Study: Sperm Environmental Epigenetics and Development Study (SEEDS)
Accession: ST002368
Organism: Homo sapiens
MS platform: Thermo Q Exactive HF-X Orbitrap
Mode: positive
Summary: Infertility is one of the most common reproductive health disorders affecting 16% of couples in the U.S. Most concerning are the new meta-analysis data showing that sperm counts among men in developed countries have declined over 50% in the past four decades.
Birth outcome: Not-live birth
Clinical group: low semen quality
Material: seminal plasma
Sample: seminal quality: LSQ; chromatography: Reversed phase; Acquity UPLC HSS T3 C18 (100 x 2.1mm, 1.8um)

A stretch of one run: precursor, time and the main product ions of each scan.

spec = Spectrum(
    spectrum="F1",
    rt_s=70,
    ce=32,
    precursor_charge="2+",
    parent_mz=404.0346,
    msms={212.008: 100.0, 180.000: 28.1, 189.004: 27.4, 175.118: 11.1, 129.104: 10.1, 84.081: 9.6, 70.065: 7.8, 274.191: 7.8, 110.072: 7.7, 212.509: 7.3, 135.002: 7.2, 156.995: 7.0, 129.018: 6.9, 167.009: 6.4, 147.991: 6.0, 180.501: 6.0, 248.994: 5.9, 158.997: 5.6}
)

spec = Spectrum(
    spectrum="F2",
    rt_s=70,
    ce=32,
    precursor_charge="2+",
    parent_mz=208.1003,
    msms={84.045: 100.0, 180.065: 77.5, 162.055: 58.1, 286.148: 32.2, 52.011: 26.1, 52.018: 25.6, 175.119: 22.4}
)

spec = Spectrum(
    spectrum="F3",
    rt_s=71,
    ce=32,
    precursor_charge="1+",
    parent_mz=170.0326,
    msms={142.043: 100.0, 153.012: 57.6, 141.041: 22.1, 127.033: 21.0, 152.005: 7.2, 126.030: 7.2, 99.038: 5.5, 98.035: 3.8}
)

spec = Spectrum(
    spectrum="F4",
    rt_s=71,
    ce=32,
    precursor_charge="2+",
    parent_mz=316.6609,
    msms={84.081: 100.0, 110.071: 53.5, 136.076: 40.2, 308.148: 37.9, 60.045: 37.0, 316.661: 33.0, 394.691: 28.9, 319.140: 15.9, 203.614: 14.7, 395.190: 12.6, 308.648: 12.3, 504.222: 12.2, 129.102: 11.9, 182.081: 11.2, 70.065: 10.9, 175.119: 9.0, 380.692: 8.2, 84.045: 8.2}
)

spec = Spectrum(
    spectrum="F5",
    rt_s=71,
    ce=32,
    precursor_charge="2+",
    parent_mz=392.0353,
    msms={212.008: 100.0, 196.061: 39.1, 169.036: 38.4, 180.000: 31.4, 149.024: 27.6, 159.966: 26.8, 189.005: 26.2, 308.125: 25.1, 110.072: 21.7, 338.135: 19.8, 84.044: 16.2, 143.971: 14.1, 374.155: 13.5, 356.145: 12.7, 87.945: 12.6, 84.081: 11.5, 321.109: 11.3, 212.510: 10.7}
)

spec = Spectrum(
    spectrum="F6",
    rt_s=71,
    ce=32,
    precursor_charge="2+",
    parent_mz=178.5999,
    msms={110.071: 100.0, 86.097: 59.2, 129.019: 28.4, 243.109: 22.9, 225.099: 22.2, 88.021: 19.6, 118.943: 14.6, 159.947: 12.6, 69.071: 10.2, 132.066: 9.8, 136.953: 7.6, 132.959: 7.5, 104.964: 7.5, 156.079: 7.3, 73.029: 7.0, 160.039: 6.2, 141.937: 5.9, 150.969: 5.8}
)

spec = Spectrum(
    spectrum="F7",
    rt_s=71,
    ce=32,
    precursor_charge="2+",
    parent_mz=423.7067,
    msms={423.707: 100.0, 124.991: 93.0, 248.992: 75.5, 186.992: 55.3, 143.002: 53.7, 205.002: 53.2, 408.702: 43.9, 404.998: 31.7, 98.975: 29.0, 168.981: 25.7, 267.003: 22.8, 84.960: 19.7, 414.701: 17.9, 230.979: 16.8, 175.119: 16.1, 317.019: 15.0, 223.013: 13.3, 409.201: 12.9}
)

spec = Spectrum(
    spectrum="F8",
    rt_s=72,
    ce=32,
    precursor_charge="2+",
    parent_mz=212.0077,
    msms={180.000: 100.0, 156.997: 83.2, 147.992: 63.1, 135.002: 51.2, 134.005: 50.5, 125.000: 39.1, 144.008: 36.8, 158.995: 33.9, 101.997: 19.6, 92.992: 18.1, 140.986: 17.8, 149.990: 16.2, 189.005: 14.6, 248.993: 14.2, 170.994: 13.7, 115.994: 11.9, 122.013: 11.9, 111.002: 11.2}
)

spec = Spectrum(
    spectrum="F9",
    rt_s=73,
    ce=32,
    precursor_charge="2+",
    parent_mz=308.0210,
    msms={212.008: 100.0, 180.000: 81.3, 189.005: 55.2, 181.997: 18.9, 156.995: 18.8, 147.992: 18.2, 129.018: 16.4, 135.002: 16.2, 144.008: 15.5, 167.010: 14.3, 125.001: 11.5, 212.510: 11.5, 139.003: 9.6, 180.501: 9.3, 248.992: 8.9, 186.992: 8.7, 175.024: 8.7, 134.005: 8.3}
)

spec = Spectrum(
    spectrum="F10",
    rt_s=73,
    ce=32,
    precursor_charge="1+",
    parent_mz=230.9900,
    msms={197.064: 100.0, 116.071: 88.6, 230.990: 88.3, 203.104: 82.0, 70.065: 65.0, 140.071: 64.6, 84.044: 60.0, 196.060: 54.9, 171.077: 48.7, 172.079: 48.7, 102.055: 48.1, 124.991: 44.8, 74.060: 43.6, 214.090: 42.5, 168.064: 36.8, 185.095: 33.8, 72.934: 30.0, 195.077: 29.6}
)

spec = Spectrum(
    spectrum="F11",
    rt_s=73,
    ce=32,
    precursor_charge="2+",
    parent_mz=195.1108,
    msms={175.119: 100.0, 152.071: 34.4, 127.087: 25.9, 88.039: 18.6, 187.108: 13.8, 274.187: 13.0, 72.081: 11.2, 116.071: 10.6, 110.024: 8.5, 70.065: 8.0, 60.056: 7.6, 99.091: 7.4, 158.093: 7.0, 176.122: 6.0, 131.023: 5.5, 98.024: 5.4, 130.098: 4.8, 125.071: 4.6}
)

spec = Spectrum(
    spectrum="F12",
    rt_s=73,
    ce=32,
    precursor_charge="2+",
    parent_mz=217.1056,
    msms={84.044: 100.0, 286.152: 44.2, 175.119: 25.8, 304.161: 21.9, 199.095: 17.4, 116.071: 12.5, 102.055: 9.0, 70.065: 5.6, 269.126: 5.4, 84.081: 5.2, 195.078: 4.6, 287.153: 4.5, 112.086: 4.3, 198.980: 4.3, 154.060: 3.8, 143.579: 3.8, 115.086: 3.5, 158.094: 3.5}
)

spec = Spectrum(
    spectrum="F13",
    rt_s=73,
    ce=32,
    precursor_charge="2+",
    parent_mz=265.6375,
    msms={74.060: 100.0, 243.643: 80.3, 248.114: 55.3, 220.119: 36.4, 175.121: 24.9, 166.114: 24.0, 160.954: 22.1, 132.958: 21.5, 70.066: 20.0, 202.964: 19.7, 110.072: 19.3, 90.947: 19.2, 246.953: 19.1, 283.031: 17.5, 130.979: 17.1, 72.937: 15.3, 244.145: 15.2, 84.045: 13.2}
)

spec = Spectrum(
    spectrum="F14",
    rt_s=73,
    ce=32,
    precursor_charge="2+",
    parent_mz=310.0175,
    msms={118.086: 100.0, 72.081: 43.7, 214.005: 25.1, 292.097: 24.2, 181.997: 23.4, 191.002: 16.0, 196.060: 15.1, 226.074: 12.3, 274.091: 10.0, 84.081: 8.0, 213.509: 7.9, 158.994: 7.7, 130.086: 6.6, 129.018: 6.4, 292.158: 5.9, 130.051: 5.8, 256.083: 5.7, 181.500: 5.6}
)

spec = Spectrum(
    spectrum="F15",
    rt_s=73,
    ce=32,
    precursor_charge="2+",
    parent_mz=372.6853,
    msms={372.685: 100.0, 129.102: 32.0, 84.045: 20.0, 84.081: 17.4, 240.135: 14.9, 181.061: 10.8, 88.039: 6.6, 259.656: 6.3, 70.029: 6.3, 404.259: 6.1, 70.065: 5.6, 364.176: 5.1, 87.055: 5.0, 147.112: 4.7, 276.166: 4.6, 130.085: 4.4, 227.066: 4.2, 222.124: 4.0}
)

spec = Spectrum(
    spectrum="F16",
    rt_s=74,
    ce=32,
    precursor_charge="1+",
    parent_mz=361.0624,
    msms={169.036: 100.0, 215.017: 3.5, 186.992: 3.1, 152.010: 2.9, 141.041: 2.6, 84.081: 2.3}
)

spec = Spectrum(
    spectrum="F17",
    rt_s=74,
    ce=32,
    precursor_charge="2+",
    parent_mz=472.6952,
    msms={423.707: 100.0, 424.209: 33.3, 408.702: 31.2, 414.703: 12.2, 280.090: 11.3, 175.118: 10.9, 409.205: 8.9, 70.065: 7.8, 415.202: 6.6, 112.087: 6.0, 166.114: 5.7, 472.694: 4.5, 110.071: 4.4, 423.575: 3.8, 230.634: 3.4, 115.087: 3.2, 345.674: 3.0, 159.078: 2.9}
)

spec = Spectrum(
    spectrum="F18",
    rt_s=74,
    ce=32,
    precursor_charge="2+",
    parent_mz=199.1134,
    msms={86.096: 100.0, 249.098: 35.8, 181.072: 34.6, 110.071: 29.1, 156.077: 26.4, 267.109: 23.6, 221.103: 22.4, 248.114: 19.3, 220.119: 16.9, 69.070: 13.8, 157.072: 11.7, 266.125: 10.7, 129.066: 7.1, 176.081: 6.7, 135.026: 6.5, 84.044: 5.8, 250.099: 3.5, 87.100: 3.5}
)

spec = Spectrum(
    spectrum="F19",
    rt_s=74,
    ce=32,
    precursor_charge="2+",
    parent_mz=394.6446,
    msms={161.961: 100.0, 145.966: 78.3, 345.656: 71.4, 89.940: 70.1, 187.941: 64.9, 131.951: 58.6, 173.961: 47.0, 143.950: 45.0, 60.045: 43.5, 132.958: 39.9, 90.948: 37.0, 72.937: 36.7, 105.935: 36.2, 149.961: 30.9, 329.968: 27.3, 71.930: 25.3, 205.951: 21.8, 346.157: 21.2}
)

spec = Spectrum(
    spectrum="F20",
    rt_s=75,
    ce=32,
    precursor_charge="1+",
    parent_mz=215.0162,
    msms={215.016: 100.0, 84.427: 2.5}
)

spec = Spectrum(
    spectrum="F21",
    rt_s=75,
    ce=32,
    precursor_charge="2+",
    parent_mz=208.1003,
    msms={84.044: 100.0, 286.151: 35.2, 175.119: 22.1, 304.161: 12.9, 70.065: 8.0, 116.071: 7.8, 199.098: 5.7, 130.050: 5.5, 102.055: 5.0, 208.103: 4.8, 143.579: 4.5, 227.104: 4.4, 85.048: 4.0, 154.060: 3.9, 287.147: 3.8, 269.125: 3.6, 112.087: 3.5, 252.097: 3.3}
)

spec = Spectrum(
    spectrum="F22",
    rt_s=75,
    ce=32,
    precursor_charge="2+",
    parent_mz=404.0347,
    msms={212.008: 100.0, 180.000: 30.2, 189.005: 29.3, 156.994: 10.4, 129.018: 8.8, 212.509: 8.1, 181.997: 7.4, 144.007: 6.6, 134.006: 6.4, 147.029: 5.9, 185.092: 5.8, 147.992: 5.6, 167.011: 5.2, 175.024: 5.1, 158.996: 4.8, 248.993: 4.2, 135.003: 3.5, 213.090: 3.4}
)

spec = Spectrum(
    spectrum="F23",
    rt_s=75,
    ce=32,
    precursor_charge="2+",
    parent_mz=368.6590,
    msms={60.045: 100.0, 118.086: 48.2, 175.119: 41.8, 304.166: 39.7, 433.203: 37.6, 534.254: 32.3, 105.066: 31.9, 203.067: 25.3, 84.044: 23.9, 307.625: 20.4, 359.652: 19.8, 129.103: 18.5, 72.081: 17.7, 74.060: 17.0, 84.081: 16.6, 368.657: 16.5, 279.631: 15.1, 110.072: 14.5}
)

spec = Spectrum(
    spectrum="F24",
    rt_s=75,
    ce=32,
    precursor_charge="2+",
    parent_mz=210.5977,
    msms={156.077: 100.0, 74.060: 52.2, 110.071: 47.4, 129.018: 34.8, 56.050: 27.1, 175.024: 23.9, 147.029: 19.5, 301.130: 18.8, 319.140: 17.6, 84.044: 16.7, 157.014: 15.6, 139.002: 13.8, 136.075: 12.5, 58.065: 7.8, 228.114: 5.5, 299.113: 5.4, 273.137: 5.4, 166.061: 5.0}
)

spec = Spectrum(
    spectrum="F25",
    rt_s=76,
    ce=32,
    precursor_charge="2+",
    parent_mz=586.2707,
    msms={586.272: 100.0, 105.066: 31.1, 216.098: 23.3, 129.102: 22.4, 110.072: 19.4, 84.081: 11.6, 218.151: 10.9, 577.760: 9.6, 577.267: 8.4, 181.062: 7.9, 84.045: 6.7, 956.434: 5.8, 433.241: 5.2, 345.143: 5.1, 249.100: 4.7, 199.071: 4.5, 225.100: 4.5, 570.305: 4.2}
)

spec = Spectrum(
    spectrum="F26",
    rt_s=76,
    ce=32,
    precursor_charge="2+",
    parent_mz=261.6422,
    msms={85.029: 100.0, 60.081: 18.4, 203.055: 17.9, 214.108: 16.9, 216.123: 16.9, 244.119: 14.1, 103.039: 10.4, 198.112: 9.5, 144.102: 8.5, 232.118: 7.9, 186.113: 7.7, 101.023: 6.1, 72.081: 5.6, 168.102: 5.2, 185.044: 4.1, 196.096: 3.5, 118.086: 3.1, 234.134: 2.7}
)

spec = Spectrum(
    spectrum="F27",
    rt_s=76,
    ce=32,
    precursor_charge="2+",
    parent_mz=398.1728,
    msms={156.077: 100.0, 110.072: 92.0, 157.080: 28.3, 368.139: 26.0, 84.044: 22.3, 113.071: 14.0, 86.097: 13.6, 101.071: 11.9, 267.111: 11.8, 158.092: 11.8, 368.645: 11.2, 249.097: 10.0, 395.165: 9.9, 84.081: 8.5, 389.663: 8.4, 88.039: 8.2, 136.039: 7.6, 350.620: 7.6}
)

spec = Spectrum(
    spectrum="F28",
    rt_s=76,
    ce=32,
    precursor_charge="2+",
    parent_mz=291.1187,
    msms={129.018: 100.0, 134.045: 89.0, 175.024: 68.5, 147.029: 68.3, 84.081: 67.1, 88.039: 56.6, 130.086: 52.4, 225.086: 50.5, 130.051: 50.3, 157.013: 45.5, 139.003: 35.1, 158.045: 30.1, 208.061: 23.7, 225.126: 23.3, 210.113: 22.9, 128.071: 22.8, 213.124: 18.5, 161.961: 16.3}
)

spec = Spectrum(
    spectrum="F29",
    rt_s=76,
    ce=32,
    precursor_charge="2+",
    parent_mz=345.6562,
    msms={110.072: 100.0, 299.114: 72.0, 60.045: 62.9, 175.119: 31.0, 304.162: 20.9, 433.201: 18.5, 631.269: 18.4, 171.077: 16.7, 136.050: 16.3, 102.055: 15.6, 300.114: 15.4, 273.136: 15.2, 70.065: 11.6, 228.110: 11.2, 181.060: 10.8, 120.056: 10.7, 158.092: 10.6, 84.044: 9.9}
)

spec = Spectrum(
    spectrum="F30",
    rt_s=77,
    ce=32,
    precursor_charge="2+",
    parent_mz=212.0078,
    msms={180.000: 100.0, 156.998: 85.5, 147.992: 61.3, 135.002: 48.9, 134.005: 45.7, 125.000: 40.6, 144.007: 38.2, 158.995: 32.0, 92.992: 19.7, 140.985: 19.5, 101.997: 18.8, 248.994: 16.1, 115.995: 15.3, 149.989: 14.9, 156.077: 14.5, 189.006: 13.7, 170.996: 13.6, 111.003: 11.9}
)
